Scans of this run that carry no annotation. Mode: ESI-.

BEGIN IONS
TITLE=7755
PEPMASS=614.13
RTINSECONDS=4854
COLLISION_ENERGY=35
614.03 25
596.18 100
594.74 11
579.16 70
576.42 71
570.25 15
569.18 79
568.39 31
567.38 22
557.96 44
553.42 19
550.27 14
549.40 24
523.49 20
506.99 14
473.54 40
273.09 11
264.03 28
END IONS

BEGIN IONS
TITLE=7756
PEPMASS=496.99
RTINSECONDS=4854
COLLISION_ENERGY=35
481.20 18
479.56 21
478.58 47
460.95 8
460.29 15
459.33 38
458.15 41
452.91 19
450.81 25
449.70 17
431.16 11
429.89 8
429.17 17
425.37 9
353.07 7
281.10 10
245.00 11
194.99 100
END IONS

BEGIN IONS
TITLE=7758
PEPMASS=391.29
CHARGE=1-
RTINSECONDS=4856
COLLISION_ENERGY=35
374.57 2
373.94 3
373.22 19
352.91 2
346.76 3
345.21 100
337.25 6
327.31 16
END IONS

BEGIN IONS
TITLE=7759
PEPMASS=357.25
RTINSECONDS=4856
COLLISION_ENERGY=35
341.31 14
339.32 100
323.27 17
315.27 5
310.84 4
299.39 3
297.40 3
293.10 3
285.28 7
271.31 5
263.32 2
257.23 4
255.20 4
241.23 3
229.12 2
215.24 4
201.16 3
199.19 2
END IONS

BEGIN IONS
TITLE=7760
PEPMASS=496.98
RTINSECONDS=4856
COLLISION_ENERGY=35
496.78 8
481.15 13
479.13 100
477.24 10
469.40 22
467.18 27
461.75 8
460.76 15
459.20 57
458.19 50
450.35 40
441.73 23
431.24 8
429.19 19
419.35 9
388.50 7
336.78 11
194.96 81
END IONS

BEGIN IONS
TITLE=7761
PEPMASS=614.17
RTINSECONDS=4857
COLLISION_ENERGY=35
611.05 31
606.87 32
596.37 18
595.35 100
579.36 16
578.44 18
570.59 42
569.77 22
567.86 50
555.42 28
553.29 18
540.18 33
517.27 45
500.47 52
480.38 22
465.58 18
312.16 16
238.06 28
END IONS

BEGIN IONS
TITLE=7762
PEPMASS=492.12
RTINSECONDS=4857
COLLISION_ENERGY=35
473.23 2
456.26 100
455.33 41
454.23 55
446.28 8
445.48 8
END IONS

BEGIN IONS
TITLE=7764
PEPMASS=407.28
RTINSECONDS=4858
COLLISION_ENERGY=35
389.30 100
361.19 11
343.33 31
329.38 8
310.93 8
END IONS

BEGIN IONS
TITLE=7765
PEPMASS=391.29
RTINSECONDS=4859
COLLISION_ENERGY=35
376.17 3
374.12 2
373.32 15
372.59 6
347.67 4
345.17 100
337.50 4
334.28 4
327.36 32
305.08 5
263.54 2
END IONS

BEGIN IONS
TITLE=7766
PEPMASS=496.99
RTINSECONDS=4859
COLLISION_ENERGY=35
479.68 25
478.80 81
477.30 22
468.58 22
460.29 23
458.33 23
452.84 46
450.58 18
431.83 19
429.13 27
428.21 34
370.16 17
335.24 15
284.82 24
251.69 19
244.16 19
195.03 100
144.99 16
END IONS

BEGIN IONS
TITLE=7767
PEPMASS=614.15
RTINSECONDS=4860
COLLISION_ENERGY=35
606.30 30
596.49 97
595.37 100
591.64 32
585.75 62
584.57 87
570.16 29
569.21 26
568.23 40
567.48 48
564.67 59
543.28 43
527.90 32
527.07 53
516.14 20
510.57 26
481.21 44
330.01 27
END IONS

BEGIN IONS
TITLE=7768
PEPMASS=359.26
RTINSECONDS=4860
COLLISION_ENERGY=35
343.23 10
342.54 2
341.38 100
340.67 14
339.41 2
327.34 2
324.35 2
END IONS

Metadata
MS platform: LTQ-FT (Thermo Fisher Scientific)
Sample: blank or medium control
Data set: LC-MS analysis of parsley
